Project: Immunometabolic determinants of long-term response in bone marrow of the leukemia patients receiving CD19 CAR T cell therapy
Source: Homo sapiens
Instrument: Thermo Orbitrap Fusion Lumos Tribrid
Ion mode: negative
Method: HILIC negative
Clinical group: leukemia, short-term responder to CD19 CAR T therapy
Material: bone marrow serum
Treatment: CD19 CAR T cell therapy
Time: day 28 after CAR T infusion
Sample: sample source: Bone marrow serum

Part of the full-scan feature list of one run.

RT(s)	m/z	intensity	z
73	311.296	2.0e5	-
73	206.155	1.1e5	-
73	183.139	1.0e5	-
73	338.083	9.3e4	-
73	317.212	8.2e4	-
73	284.083	8.1e4	-
73	341.034	7.5e4	-
73	453.087	1.2e6	1
73	299.259	6.0e5	1
73	243.033	2.1e5	-
73	241.012	1.7e5	-
73	226.039	1.6e5	-
73	375.219	1.3e5	-
73	217.051	1.0e5	-
73	393.278	8.0e4	-
74	187.979	8.8e5	-
74	297.008	2.3e5	-
74	169.123	2.1e5	-
74	230.997	1.9e5	-
74	171.066	1.2e5	-
74	136.991	1.1e5	-
74	495.279	9.7e4	-
74	369.174	6.5e5	1
74	173.995	4.2e5	-
74	208.976	3.1e5	-
74	211.098	1.5e5	-
74	189.003	1.1e5	-
74	188.072	1.1e5	-
74	366.273	1.0e5	-
74	94.995	9.8e4	-
74	116.933	9.5e4	-
75	313.120	1.2e6	1
75	203.997	9.2e5	-
75	271.228	8.9e5	-
75	235.121	3.0e5	-
75	352.213	2.5e5	1
75	193.051	2.3e5	-
75	237.970	1.7e5	-
75	160.911	1.4e5	-
75	245.049	1.3e5	-
